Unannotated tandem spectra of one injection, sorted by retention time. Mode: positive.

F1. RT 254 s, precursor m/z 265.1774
1) 67.0548	3
2) 69.0703	3
3) 81.0702	3
4) 84.9601	2
5) 85.0660	3
6) 95.0858	7
7) 109.0652	5
8) 113.9631	3
9) 121.1008	3
10) 123.0805	7
11) 133.1012	3
12) 163.1123	3
13) 244.2952	3
14) 247.1691	5
15) 265.1773	100

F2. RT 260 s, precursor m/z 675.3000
1) 89.0595	25
2) 127.0363	8
3) 195.9700	7
4) 210.1106	13
5) 224.1307	8
6) 297.1222	53
7) 311.1398	10
8) 361.1749	7
9) 476.1856	13
10) 490.1977	14
11) 506.2282	100
12) 523.2313	28
13) 524.2357	8

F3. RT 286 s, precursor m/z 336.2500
1) 67.9359	3
2) 84.9600	14
3) 105.0702	27
4) 106.0736	6
5) 216.8685	4
6) 271.8654	4
7) 309.8148	3
8) 318.2421	21
9) 328.2366	4
10) 336.2550	100

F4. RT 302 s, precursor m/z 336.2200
1) 73.0426	7
2) 84.9598	26
3) 200.0980	7
4) 223.1972	7
5) 248.8511	11
6) 277.1771	13
7) 318.2428	54
8) 323.8044	8
9) 336.2202	100

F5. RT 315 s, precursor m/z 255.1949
1) 57.0703	32
2) 67.0547	19
3) 69.0701	32
4) 71.0493	9
5) 79.0544	8
6) 81.0701	51
7) 83.0856	30
8) 93.0699	23
9) 95.0855	100
10) 97.0648	7
11) 97.1010	11
12) 98.9753	8
13) 105.0698	8
14) 107.0856	9
15) 109.1011	35
16) 121.1012	25
17) 123.1170	11
18) 135.1158	15
19) 137.1323	20
20) 149.1326	11
21) 151.1478	21
22) 161.1327	20
23) 195.1377	29
24) 201.1480	13
25) 211.0755	7
26) 215.1635	43
27) 237.1847	48
28) 255.1939	90

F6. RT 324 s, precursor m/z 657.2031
1) 498.1502	6
2) 557.1635	35
3) 558.1658	5
4) 616.1769	100
5) 617.1796	14
6) 657.2018	3

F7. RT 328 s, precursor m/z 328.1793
1) 55.0182	3
2) 69.0701	4
3) 74.9312	3
4) 81.0700	3
5) 84.9598	100
6) 102.9704	8
7) 111.1170	3
8) 125.9863	10
9) 143.9969	3
10) 222.8999	9
11) 240.9102	9
12) 245.9148	3
13) 248.0657	11
14) 252.0507	9
15) 255.0751	20
16) 256.0807	3
17) 257.0721	7
18) 259.1578	4
19) 260.0653	4
20) 267.0744	40
21) 269.0716	36
22) 269.1420	4
23) 276.0797	13
24) 278.0768	10
25) 287.1526	52
26) 287.1813	3
27) 305.1630	46
28) 328.1799	30

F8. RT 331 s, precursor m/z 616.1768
1) 498.1499	12
2) 543.1466	2
3) 557.1635	44
4) 558.1650	6
5) 616.1768	100

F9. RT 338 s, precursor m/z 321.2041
1) 84.9599	13
2) 109.8640	5
3) 167.0271	5
4) 193.1226	31
5) 321.2036	100

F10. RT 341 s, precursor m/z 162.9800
1) 80.9315	17
2) 82.0139	5
3) 98.9420	4
4) 100.0244	17
5) 116.9661	2
6) 118.0349	5
7) 121.9579	100
8) 123.0403	8
9) 139.9684	13
10) 139.9821	7
11) 140.0297	4

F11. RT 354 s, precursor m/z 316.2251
1) 81.0698	2
2) 84.9604	2
3) 95.0851	3
4) 121.1016	2
5) 131.0727	2
6) 233.1026	2
7) 316.2254	100

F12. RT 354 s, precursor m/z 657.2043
1) 498.1504	6
2) 557.1640	35
3) 558.1663	3
4) 616.1773	100
5) 617.1792	13
6) 657.2035	3

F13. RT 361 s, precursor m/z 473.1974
1) 73.9595	2
2) 95.0856	2
3) 136.9312	20
4) 154.9417	32
5) 172.9524	28
6) 177.9568	4
7) 190.9637	3
8) 192.9579	3
9) 195.9681	4
10) 210.9673	24
11) 228.9790	20
12) 233.9835	4
13) 251.9932	3
14) 319.1949	29
15) 337.2046	24
16) 360.2216	12
17) 399.1568	4
18) 455.1864	53
19) 473.1980	100

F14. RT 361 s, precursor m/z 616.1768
1) 104.1069	2
2) 313.2741	1
3) 498.1502	15
4) 499.1525	3
5) 519.1618	2
6) 557.1633	48
7) 558.1668	7
8) 616.1768	100

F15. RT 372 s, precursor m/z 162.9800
1) 80.9315	19
2) 82.0139	5
3) 98.9418	4
4) 100.0244	17
5) 118.0348	5
6) 121.9579	100
7) 123.0402	7
8) 139.9684	12
9) 139.9821	6
10) 140.0298	2
11) 141.0509	2

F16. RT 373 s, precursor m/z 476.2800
1) 61.9696	7
2) 66.0246	5
3) 74.0790	5
4) 79.0615	7
5) 120.9663	11
6) 128.9870	6
7) 285.9077	7
8) 313.2727	10
9) 415.2219	11
10) 433.2321	100
11) 436.6893	8
12) 460.7682	8

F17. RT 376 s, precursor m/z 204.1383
1) 72.9374	2
2) 80.9314	2
3) 90.9477	1
4) 112.9667	3
5) 113.9637	32
6) 121.9578	23
7) 127.9793	1
8) 131.9742	10
9) 139.9683	3
10) 139.9818	2
11) 145.9899	1
12) 154.9902	12
13) 162.9844	4
14) 163.0496	1
15) 188.1068	1
16) 189.1148	4
17) 204.1384	100

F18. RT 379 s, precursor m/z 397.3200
1) 85.0285	12
2) 89.0595	4
3) 109.1008	2
4) 379.3140	100
5) 380.3160	14

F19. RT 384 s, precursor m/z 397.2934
1) 84.9595	4
2) 85.0282	2
3) 178.8067	2
4) 314.8557	2
5) 333.1945	4
6) 379.3144	100
7) 380.3161	13

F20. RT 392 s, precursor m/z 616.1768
1) 59.0497	1
2) 89.0595	2
3) 165.9615	1
4) 498.1509	13
5) 557.1634	52
6) 558.1668	5
7) 569.7410	1
8) 596.9418	1
9) 616.1764	100

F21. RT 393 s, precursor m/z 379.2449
1) 180.0014	7
2) 264.2681	15
3) 297.9782	6
4) 312.8954	7
5) 337.2049	12
6) 355.2133	12
7) 362.3098	8
8) 366.1041	8
9) 379.2445	100

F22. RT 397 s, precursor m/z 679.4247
1) 56.9652	2
2) 247.0637	2
3) 341.1789	100
4) 342.1820	8
5) 359.1894	67
6) 360.1938	6
7) 373.2044	3
8) 377.1994	5
9) 382.2054	30
10) 383.2096	3
11) 400.2161	9

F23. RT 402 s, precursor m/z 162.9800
1) 80.9315	18
2) 82.0139	5
3) 98.9418	4
4) 100.0243	12
5) 105.0335	3
6) 118.0351	3
7) 121.9578	100
8) 123.0402	5
9) 139.9684	13
10) 139.9820	4
11) 140.9723	2

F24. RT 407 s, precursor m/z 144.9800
1) 62.9295	23
2) 103.9556	25
3) 121.9662	100
4) 131.9617	3
5) 135.9819	2
6) 144.9822	16

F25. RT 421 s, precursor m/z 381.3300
1) 102.0435	2
2) 129.0479	15
3) 131.0276	3
4) 145.0431	23
5) 231.8691	2
6) 245.0373	2
7) 291.2598	2
8) 311.2076	3
9) 321.2096	2
10) 339.2152	3
11) 340.2249	4
12) 347.2886	2
13) 363.3186	7
14) 365.3004	2
15) 381.3295	100

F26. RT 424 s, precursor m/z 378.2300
1) 57.0705	3
2) 71.0858	2
3) 89.0598	2
4) 200.8284	2
5) 310.2044	15
6) 337.2049	48
7) 338.2011	20
8) 351.2410	2
9) 355.2161	100
10) 356.2188	12
11) 369.2342	3
12) 373.2256	12
13) 378.2325	48

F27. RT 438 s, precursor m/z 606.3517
1) 77.0055	16
2) 89.0598	8
3) 95.0159	35
4) 114.0730	3
5) 117.0728	5
6) 118.0319	8
7) 121.0316	6
8) 133.0858	3
9) 145.0678	22
10) 147.0471	100
11) 165.0575	7
12) 189.0939	9
13) 191.0732	21
14) 235.0992	4
15) 239.0952	7

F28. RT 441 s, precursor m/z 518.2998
1) 77.0055	26
2) 89.0598	8
3) 91.0573	5
4) 95.0159	47
5) 114.0732	5
6) 117.0729	11
7) 118.0319	12
8) 121.0313	5
9) 145.0679	100
10) 147.0471	59
11) 161.0992	7
12) 165.0582	4
13) 189.0943	28
14) 191.0734	13
15) 221.0849	2
16) 233.1206	14
17) 239.0947	7
18) 321.1715	17

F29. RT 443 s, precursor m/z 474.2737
1) 77.0056	22
2) 89.0600	5
3) 95.0159	36
4) 114.0735	4
5) 118.0319	5
6) 122.0144	4
7) 145.0682	25
8) 147.0473	31
9) 189.0940	100
10) 277.1462	30
11) 326.7569	4
12) 348.2026	4
13) 393.0084	4
14) 460.1104	4

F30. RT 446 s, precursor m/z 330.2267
1) 81.0701	2
2) 135.1167	3
3) 137.0087	4
4) 153.0034	29
5) 155.0192	20
6) 171.0140	100
7) 178.0354	5
8) 185.0297	4
9) 194.0302	16
10) 221.1028	7
11) 223.1171	11
12) 239.1126	34
13) 246.1346	6
14) 262.1288	8
15) 265.8771	2
16) 307.2105	18
17) 313.2523	2

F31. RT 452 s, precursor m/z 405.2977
1) 51.9209	2
2) 59.9160	3
3) 81.0701	4
4) 83.0855	3
5) 101.1300	3
6) 109.1012	5
7) 126.9224	3
8) 185.0011	4
9) 279.1028	5
10) 281.1193	27
11) 283.1348	12
12) 299.1301	6
13) 300.1484	23
14) 301.1461	100
15) 318.1600	6
16) 318.2118	4
17) 319.1570	48
18) 323.1942	23
19) 324.1614	40
20) 336.2228	12
21) 341.1988	16
22) 342.1720	19
23) 364.2173	14
24) 365.1875	18
25) 405.2940	44

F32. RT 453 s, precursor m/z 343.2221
1) 84.9597	15
2) 90.0589	2
3) 95.0853	2
4) 159.0652	11
5) 238.8715	3
6) 256.8819	10
7) 343.2227	100

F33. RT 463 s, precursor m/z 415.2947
1) 89.0597	2
2) 119.0855	7
3) 374.3029	12
4) 376.3184	100
5) 377.3221	44
6) 378.3260	12
7) 415.2898	2

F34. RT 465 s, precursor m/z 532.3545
1) 57.0703	25
2) 62.9883	5
3) 80.9481	6
4) 85.0285	5
5) 263.0459	11
6) 319.1083	49
7) 375.1710	100
8) 377.4368	7
9) 431.2343	40
10) 432.2398	8
11) 487.2940	24
12) 496.0767	7

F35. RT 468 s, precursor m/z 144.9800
1) 62.9295	23
2) 103.9556	26
3) 121.9662	100
4) 131.9617	3
5) 135.9818	2
6) 144.9822	16

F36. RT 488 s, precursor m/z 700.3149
1) 59.0496	5
2) 87.0440	2
3) 89.0598	3
4) 170.1676	2
5) 210.0379	2
6) 315.8815	2
7) 648.0769	2
8) 659.2869	100
9) 660.2882	18
10) 700.3207	15

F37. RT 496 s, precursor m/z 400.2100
1) 57.0703	6
2) 62.9295	3
3) 73.0288	3
4) 81.0701	2
5) 95.0854	3
6) 103.9557	9
7) 107.0853	2
8) 109.1012	3
9) 121.9662	100
10) 135.9823	2
11) 144.9822	99
12) 147.1165	3
13) 162.9689	15
14) 162.9810	4
15) 194.9594	4
16) 205.0290	12
17) 219.0445	7
18) 233.0604	4
19) 247.0763	4
20) 259.1491	8
21) 261.0925	2
22) 300.1738	2
23) 359.2173	6

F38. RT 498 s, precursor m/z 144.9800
1) 62.9295	24
2) 103.9556	27
3) 121.9662	100
4) 131.9618	3
5) 144.9822	16

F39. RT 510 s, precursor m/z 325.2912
1) 75.0264	62
2) 80.9479	4
3) 81.0701	3
4) 93.0367	100
5) 95.0856	2
6) 107.0521	8
7) 116.0527	46
8) 261.8943	5
9) 284.2946	24
10) 325.2911	18

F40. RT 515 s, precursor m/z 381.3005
1) 55.0548	38
2) 57.0340	7
3) 57.0704	25
4) 67.0547	52
5) 69.0702	79
6) 71.0858	9
7) 80.9479	18
8) 81.0701	71
9) 83.0856	69
10) 85.1011	7
11) 93.0701	18
12) 95.0855	100
13) 97.1012	55
14) 107.0860	8
15) 109.1013	57
16) 111.1168	20
17) 117.0543	6
18) 121.1013	39
19) 123.1170	22
20) 125.0965	6
21) 129.0480	20
22) 135.1170	29
23) 145.0427	32
24) 149.1319	8
25) 163.1478	6
26) 265.2523	34
27) 363.3197	9
28) 381.2962	70

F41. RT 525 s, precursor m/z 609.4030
1) 59.0495	22
2) 80.9481	12
3) 82.9450	6
4) 101.0595	5
5) 609.4105	100

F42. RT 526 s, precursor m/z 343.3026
1) 75.0263	53
2) 80.9480	3
3) 93.0367	100
4) 97.1011	2
5) 107.0524	7
6) 116.0527	50
7) 297.8935	2

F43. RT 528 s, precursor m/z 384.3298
1) 54.0433	1
2) 57.0704	1
3) 80.9480	8
4) 82.9451	2
5) 92.0526	12
6) 189.0661	1
7) 384.3291	100

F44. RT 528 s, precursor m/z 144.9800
1) 62.9295	22
2) 103.9556	28
3) 121.9662	100
4) 131.9617	3
5) 144.9822	16

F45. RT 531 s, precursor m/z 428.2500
1) 62.9295	3
2) 80.9479	3
3) 103.9555	12
4) 121.9662	86
5) 144.9822	100
6) 145.9850	2
7) 162.9689	16
8) 162.9818	4
9) 175.9774	3
10) 180.9927	3
11) 194.9583	2
12) 204.0092	2
13) 205.0285	10
14) 219.0450	3
15) 233.0597	6
16) 247.0761	7
17) 287.1796	5
18) 328.2052	3

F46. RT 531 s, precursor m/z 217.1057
1) 80.9479	5
2) 92.8999	5
3) 94.8998	4
4) 116.9717	4
5) 133.9298	29
6) 134.9277	5
7) 134.9535	5
8) 135.9263	69
9) 151.9398	50
10) 152.9375	11
11) 152.9644	7
12) 153.9369	88
13) 167.9522	5
14) 169.9507	4
15) 171.9477	8
16) 174.9555	32
17) 175.0979	5
18) 175.9556	9
19) 175.9807	5
20) 176.0819	4
21) 176.9529	59
22) 194.9629	2
23) 217.1049	100

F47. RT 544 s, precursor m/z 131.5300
1) 77.9989	19
2) 78.9989	6
3) 85.0066	2
4) 87.0041	65
5) 88.0042	100
6) 89.0019	21
7) 90.0085	2
8) 94.0118	7
9) 95.0120	10
10) 96.0094	4
11) 97.0095	25
12) 98.0072	5
13) 99.0136	5
14) 100.0143	6
15) 110.0200	30
16) 111.0201	62
17) 112.0178	12
18) 113.9636	34
19) 115.9640	23
20) 116.9720	4
21) 117.9594	4

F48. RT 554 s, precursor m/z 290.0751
1) 55.9090	2
2) 61.9328	3
3) 62.9295	3
4) 121.9662	33
5) 125.9975	12
6) 136.1475	3
7) 139.9226	4
8) 144.9822	6
9) 149.0138	5
10) 150.9923	6
11) 151.1222	4
12) 162.9387	4
13) 163.0176	14
14) 166.9698	13
15) 253.8273	3
16) 265.0423	21
17) 267.0587	100
18) 268.0610	3
19) 281.0738	3
20) 290.0743	56

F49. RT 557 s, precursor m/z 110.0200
1) 68.0498	3
2) 69.0451	13
3) 72.9374	3
4) 77.9989	23
5) 83.0606	2
6) 85.0067	3
7) 86.0064	4
8) 87.0041	100
9) 88.0043	5
10) 90.9477	2
11) 93.0447	3
12) 94.0119	11
13) 96.0093	6
14) 98.0134	3
15) 99.0136	4
16) 110.0200	29

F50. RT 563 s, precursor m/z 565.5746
1) 57.0704	5
2) 59.0497	3
3) 60.0139	3
4) 72.0388	2
5) 74.9244	3
6) 281.2944	31
7) 282.2784	97
8) 283.2816	12
9) 299.3061	22
10) 309.3258	32
11) 310.3097	100
12) 311.3138	6
13) 327.3369	16
14) 416.8140	3
15) 429.6716	3
16) 565.5674	6

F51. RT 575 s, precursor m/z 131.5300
1) 78.9990	5
2) 87.0041	9
3) 88.0043	100
4) 89.0020	19
5) 95.0121	9
6) 96.0097	2
7) 97.0095	34
8) 98.0072	6
9) 100.0143	5
10) 104.0174	3
11) 110.0199	4
12) 111.0202	64
13) 112.0178	12
14) 113.9636	5
15) 115.9640	23
16) 116.9721	5
17) 117.9594	3

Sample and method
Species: Mus musculus
Instrument: Q Exactive
Study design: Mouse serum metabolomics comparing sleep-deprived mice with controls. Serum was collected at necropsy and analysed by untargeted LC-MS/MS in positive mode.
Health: healthy
Method: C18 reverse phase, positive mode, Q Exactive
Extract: methanol-water (4:1)
Strain: C57BL/6N
Material: serum
Treatment: control (no sleep deprivation)
Data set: ONR Primary - plasma
Accession: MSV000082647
